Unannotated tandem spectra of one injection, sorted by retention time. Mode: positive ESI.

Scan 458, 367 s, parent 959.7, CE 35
strong (>30%): 492.9

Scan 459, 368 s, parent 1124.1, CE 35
strong (>30%): 878.1 892.2 1026.4 1043.4 1122.1
medium (5-30%): 632.5 858.6 879.4 991.1 1079.8 1106.5

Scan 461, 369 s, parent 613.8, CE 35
strong (>30%): 205.0 309.3 455.3 591.0 595.8 598.5 605.3
medium (5-30%): 357.8 568.5

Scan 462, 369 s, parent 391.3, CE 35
strong (>30%): 150.1 167.3 168.2 191.4 230.7 279.9 345.4
medium (5-30%): 165.0 298.7 346.3

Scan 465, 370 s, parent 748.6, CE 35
strong (>30%): 665.1 684.6 718.9 721.3 741.9
medium (5-30%): 408.9

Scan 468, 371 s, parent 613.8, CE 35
strong (>30%): 349.8 415.4 473.3 518.6 596.3
medium (5-30%): 309.4 549.1

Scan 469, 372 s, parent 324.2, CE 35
strong (>30%): 269.2
medium (5-30%): 268.2

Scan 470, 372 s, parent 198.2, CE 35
strong (>30%): 68.9 83.0 92.9 94.9 97.0 106.8 111.0 114.0 121.1 142.1 156.8 179.9
medium (5-30%): 81.0 99.9 125.0 127.9 163.1 181.2

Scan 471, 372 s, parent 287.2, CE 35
strong (>30%): 263.5 269.0
medium (5-30%): 123.1 149.4 163.2 183.2 185.1 186.9 197.2 199.1 216.6 224.9 228.1 229.3 241.2 246.1 251.2 270.3

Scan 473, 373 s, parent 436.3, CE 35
strong (>30%): 391.1
medium (5-30%): 418.1
weak (<5%): 278.9 357.5

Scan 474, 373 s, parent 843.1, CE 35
strong (>30%): 717.8 737.9 787.7 807.1 827.2

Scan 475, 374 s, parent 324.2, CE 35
strong (>30%): 269.2
medium (5-30%): 268.2
weak (<5%): 213.1

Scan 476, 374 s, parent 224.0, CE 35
strong (>30%): 183.0
medium (5-30%): 195.6 206.5 207.2
weak (<5%): 160.0

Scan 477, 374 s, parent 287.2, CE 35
strong (>30%): 187.2 199.1 216.8 223.0 225.0 269.2 278.1
medium (5-30%): 110.9 173.0 189.3 207.0 214.1 226.8 241.1 246.1 247.0 251.1 266.5

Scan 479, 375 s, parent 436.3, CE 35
strong (>30%): 391.1
medium (5-30%): 389.9 419.2
weak (<5%): 260.7

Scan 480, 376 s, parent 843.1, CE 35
strong (>30%): 797.7
medium (5-30%): 682.0 754.4

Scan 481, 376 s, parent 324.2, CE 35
strong (>30%): 269.3
medium (5-30%): 268.2

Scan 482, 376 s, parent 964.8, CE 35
strong (>30%): 546.3 938.5

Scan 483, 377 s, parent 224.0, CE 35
strong (>30%): 182.9
medium (5-30%): 200.8 207.0
weak (<5%): 180.9

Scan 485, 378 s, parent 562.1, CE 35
strong (>30%): 517.8 539.1 544.1
medium (5-30%): 200.6 313.3 397.8 515.9

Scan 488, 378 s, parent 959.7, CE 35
strong (>30%): 826.7 882.6 897.2 913.6

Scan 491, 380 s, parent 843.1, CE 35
strong (>30%): 546.0 798.0 819.5 824.8 834.6

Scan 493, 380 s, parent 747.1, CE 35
strong (>30%): 568.0 681.7 728.8

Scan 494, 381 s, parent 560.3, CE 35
strong (>30%): 435.0 513.7 516.6 541.5
medium (5-30%): 397.3 456.1 518.6 530.3 543.3 551.7

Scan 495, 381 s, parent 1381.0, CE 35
strong (>30%): 894.8

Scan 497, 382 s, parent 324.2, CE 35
strong (>30%): 268.2

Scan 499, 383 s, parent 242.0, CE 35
strong (>30%): 200.9
medium (5-30%): 224.0

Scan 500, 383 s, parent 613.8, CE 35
strong (>30%): 235.3 302.4 357.1 596.3
medium (5-30%): 511.4 567.3

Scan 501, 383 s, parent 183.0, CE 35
strong (>30%): 141.9

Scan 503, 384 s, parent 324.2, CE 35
strong (>30%): 268.2

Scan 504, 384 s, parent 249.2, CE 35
strong (>30%): 172.8
medium (5-30%): 114.8 116.8 175.0 193.3 230.9

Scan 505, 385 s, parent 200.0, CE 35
strong (>30%): 158.9

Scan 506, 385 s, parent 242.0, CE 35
strong (>30%): 200.8
weak (<5%): 213.9 224.1

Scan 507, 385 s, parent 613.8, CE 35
strong (>30%): 205.1 326.8 415.2 462.4 491.5 499.1 517.8 567.7 571.7 572.5 577.7 588.7 594.9 596.2
medium (5-30%): 533.3 538.7 587.0 604.7

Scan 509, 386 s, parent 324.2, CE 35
strong (>30%): 268.2

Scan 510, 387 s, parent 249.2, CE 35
strong (>30%): 173.0 230.9
medium (5-30%): 114.8 117.0 159.1 176.0 191.1 203.1 225.9
weak (<5%): 221.3

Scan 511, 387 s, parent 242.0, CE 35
strong (>30%): 200.9

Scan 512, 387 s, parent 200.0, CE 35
strong (>30%): 158.9

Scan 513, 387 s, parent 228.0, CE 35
strong (>30%): 186.9
weak (<5%): 54.7 210.1

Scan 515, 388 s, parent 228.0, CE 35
strong (>30%): 186.9

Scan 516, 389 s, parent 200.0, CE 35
strong (>30%): 158.9

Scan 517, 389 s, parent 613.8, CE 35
strong (>30%): 455.4 532.5 539.3 604.0
medium (5-30%): 397.4 531.5 581.0 582.8

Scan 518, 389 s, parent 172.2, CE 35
strong (>30%): 130.8
medium (5-30%): 112.1 152.0 154.0

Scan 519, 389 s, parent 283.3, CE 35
strong (>30%): 265.3
medium (5-30%): 121.0 133.1 135.0 136.8 149.2 163.2 169.2 177.1 191.2 207.2 213.1 225.0 241.3 242.0 247.3 264.7
weak (<5%): 85.0

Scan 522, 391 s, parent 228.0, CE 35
strong (>30%): 186.9

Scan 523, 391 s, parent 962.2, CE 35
strong (>30%): 394.9 780.4 788.4
medium (5-30%): 812.5

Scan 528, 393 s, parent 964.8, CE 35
strong (>30%): 261.8 695.2

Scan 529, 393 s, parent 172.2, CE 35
strong (>30%): 130.9
medium (5-30%): 154.0
weak (<5%): 129.8

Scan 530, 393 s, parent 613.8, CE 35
strong (>30%): 223.4 271.3 534.6 596.5
medium (5-30%): 287.6 356.1 513.3 583.8 586.9

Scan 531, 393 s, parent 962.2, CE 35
strong (>30%): 924.8

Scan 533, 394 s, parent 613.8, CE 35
strong (>30%): 595.4
medium (5-30%): 336.9 397.3 473.5 497.4 530.9 536.2 565.7 569.2

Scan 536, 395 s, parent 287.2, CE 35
strong (>30%): 125.0 135.0 245.1 246.0 269.1
medium (5-30%): 187.1 225.2 239.0 240.6 243.8 246.8 255.0 259.1 263.9 267.1

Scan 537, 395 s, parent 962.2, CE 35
strong (>30%): 886.1
medium (5-30%): 962.2

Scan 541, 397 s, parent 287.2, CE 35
strong (>30%): 160.9 182.9 199.1 224.7 230.9 243.1 246.1 254.8 259.0 266.5 268.8 269.6

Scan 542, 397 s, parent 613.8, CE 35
strong (>30%): 455.5
medium (5-30%): 161.7 267.2 397.1 415.6 603.9

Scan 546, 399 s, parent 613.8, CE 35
strong (>30%): 309.4 477.1 596.8

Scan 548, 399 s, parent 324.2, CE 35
strong (>30%): 269.3
medium (5-30%): 268.3
weak (<5%): 213.0

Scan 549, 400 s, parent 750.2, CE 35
strong (>30%): 573.2
medium (5-30%): 252.7 525.6 590.2 693.0 742.1

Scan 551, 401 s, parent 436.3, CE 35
strong (>30%): 390.9
medium (5-30%): 417.9
weak (<5%): 245.8 418.5

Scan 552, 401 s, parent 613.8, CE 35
strong (>30%): 156.3 346.8 491.6 597.1
medium (5-30%): 201.2

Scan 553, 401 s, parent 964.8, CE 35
strong (>30%): 395.9

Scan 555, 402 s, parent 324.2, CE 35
strong (>30%): 269.3
medium (5-30%): 268.1

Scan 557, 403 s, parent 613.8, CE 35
strong (>30%): 595.5

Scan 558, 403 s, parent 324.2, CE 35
strong (>30%): 269.2
medium (5-30%): 268.2 307.2

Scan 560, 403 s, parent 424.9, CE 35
strong (>30%): 379.2 383.7 407.3
medium (5-30%): 149.1 187.1 248.9 281.4 283.4 338.1 368.1 381.0 393.3 396.4 409.5
weak (<5%): 273.5 318.1 365.6 380.3

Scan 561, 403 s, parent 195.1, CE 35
strong (>30%): 138.1
medium (5-30%): 133.0 139.1 151.3 154.1 176.9

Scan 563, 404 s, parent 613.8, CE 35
strong (>30%): 213.0 330.8 356.1 555.8 568.7

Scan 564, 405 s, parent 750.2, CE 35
strong (>30%): 728.7
medium (5-30%): 675.5 702.4

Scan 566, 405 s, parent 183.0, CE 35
strong (>30%): 141.8

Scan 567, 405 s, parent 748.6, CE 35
strong (>30%): 478.3 726.0
medium (5-30%): 702.4

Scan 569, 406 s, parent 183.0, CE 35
strong (>30%): 141.8

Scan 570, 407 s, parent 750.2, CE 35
strong (>30%): 216.0 696.7

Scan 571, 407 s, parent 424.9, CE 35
strong (>30%): 189.4 369.3 379.2 393.2 409.2
medium (5-30%): 380.3

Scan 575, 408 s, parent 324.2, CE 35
strong (>30%): 268.1
weak (<5%): 212.2

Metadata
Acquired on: LTQ-FT (Thermo Fisher Scientific)
Sample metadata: blank or medium control
Title: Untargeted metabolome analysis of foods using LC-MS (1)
